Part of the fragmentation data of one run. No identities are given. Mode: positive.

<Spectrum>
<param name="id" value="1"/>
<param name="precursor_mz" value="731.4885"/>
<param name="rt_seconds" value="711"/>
<moz>686.438 687.442 184.073 688.441 685.435 185.073 591.567 551.322 592.567 607.390</moz>
<I>100.0 92.2 70.3 34.0 12.1 8.7 7.3 7.2 5.3 5.2</I>
</Spectrum>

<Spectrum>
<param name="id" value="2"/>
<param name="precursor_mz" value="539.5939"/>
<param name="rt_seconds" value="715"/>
<moz>264.270 539.592 536.604 286.309 262.251 265.272 482.533 537.646 436.489 262.067</moz>
<I>100.0 32.6 27.8 22.6 22.0 20.2 18.7 15.5 15.1 14.2</I>
</Spectrum>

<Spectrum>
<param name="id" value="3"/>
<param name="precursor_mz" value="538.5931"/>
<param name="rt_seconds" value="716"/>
<moz>264.268 538.592 536.613 536.578 283.330 282.278 265.273 262.249 263.258 520.580</moz>
<I>100.0 31.4 28.0 21.3 19.0 18.4 14.5 12.4 12.0 11.2</I>
</Spectrum>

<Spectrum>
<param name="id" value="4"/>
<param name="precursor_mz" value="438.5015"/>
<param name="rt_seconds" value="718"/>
<moz>438.502 121.102 123.085 99.044 373.379 170.090 283.099 105.070 401.420 396.425</moz>
<I>100.0 16.7 15.5 14.6 14.6 13.9 13.5 13.2 12.8 12.5</I>
</Spectrum>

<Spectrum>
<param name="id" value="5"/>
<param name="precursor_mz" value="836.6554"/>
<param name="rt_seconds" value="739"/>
<moz>184.073 836.662 185.077 355.076 833.588 834.593 167.150 97.026 227.199 255.232</moz>
<I>100.0 33.1 13.2 10.0 7.9 7.8 6.9 6.1 6.1 6.1</I>
</Spectrum>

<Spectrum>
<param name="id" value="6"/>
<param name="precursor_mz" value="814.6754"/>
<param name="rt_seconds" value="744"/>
<moz>264.268 184.073 616.603 634.609 635.614 796.660 208.000 604.605 265.274 252.266</moz>
<I>100.0 71.3 59.7 57.3 32.3 27.4 26.3 25.4 24.5 24.3</I>
</Spectrum>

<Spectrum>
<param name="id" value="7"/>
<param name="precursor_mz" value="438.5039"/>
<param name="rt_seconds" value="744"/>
<moz>438.502 179.149 233.234 117.061 238.061 436.401 331.071 242.280 217.108 124.089</moz>
<I>100.0 20.4 18.8 14.4 14.4 14.0 13.8 13.5 13.1 12.7</I>
</Spectrum>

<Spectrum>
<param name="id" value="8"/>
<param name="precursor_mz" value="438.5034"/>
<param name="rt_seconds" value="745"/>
<moz>438.504 282.311 82.073 301.214 214.256 128.077 201.131 97.056 141.094 152.027</moz>
<I>100.0 15.0 14.6 13.7 13.5 13.3 13.3 13.1 12.7 12.5</I>
</Spectrum>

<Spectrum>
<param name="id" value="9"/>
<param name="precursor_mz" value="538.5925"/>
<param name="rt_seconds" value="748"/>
<moz>264.267 538.592 536.611 265.273 536.578 521.585 282.281 283.279 282.311 252.270</moz>
<I>100.0 66.1 25.5 23.2 20.1 12.8 12.0 11.1 11.0 10.1</I>
</Spectrum>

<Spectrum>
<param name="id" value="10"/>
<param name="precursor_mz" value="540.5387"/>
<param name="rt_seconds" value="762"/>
<moz>264.267 538.592 282.280 540.544 265.272 520.578 282.318 537.597 283.283 150.104</moz>
<I>100.0 61.7 25.5 22.9 17.7 15.3 12.4 10.4 8.5 6.9</I>
</Spectrum>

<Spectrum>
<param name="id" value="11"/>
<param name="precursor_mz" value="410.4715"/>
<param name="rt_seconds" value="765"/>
<moz>410.472 214.257 111.043 326.238 125.087 210.230 86.098 137.129 288.116 135.042</moz>
<I>100.0 12.2 10.7 10.3 10.0 9.7 9.4 9.1 9.1 8.8</I>
</Spectrum>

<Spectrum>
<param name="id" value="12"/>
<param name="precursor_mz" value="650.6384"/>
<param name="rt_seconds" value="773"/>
<moz>264.269 282.279 648.736 262.254 284.302 102.128 265.271 263.256 151.151 188.102</moz>
<I>100.0 39.4 22.5 20.4 19.8 16.3 15.7 15.5 15.1 15.1</I>
</Spectrum>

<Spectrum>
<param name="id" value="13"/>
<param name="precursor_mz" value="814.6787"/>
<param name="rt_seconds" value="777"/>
<moz>184.072 264.269 616.604 282.279 634.607 796.660 797.670 796.721 208.004 604.603</moz>
<I>100.0 38.2 29.3 22.1 19.8 17.2 16.4 16.3 15.9 14.3</I>
</Spectrum>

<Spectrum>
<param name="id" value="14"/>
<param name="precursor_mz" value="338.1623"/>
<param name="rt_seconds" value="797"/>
<moz>296.150 237.113 145.069 172.001 190.111 236.117 229.162 336.197 280.121 255.119</moz>
<I>100.0 19.5 14.6 14.2 12.8 12.8 12.4 12.4 12.2 12.0</I>
</Spectrum>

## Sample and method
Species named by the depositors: Homo sapiens
Instrument: maXis
Food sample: FF6
Material: fermented food
Dataset: CF Sputum vs. Food
Repository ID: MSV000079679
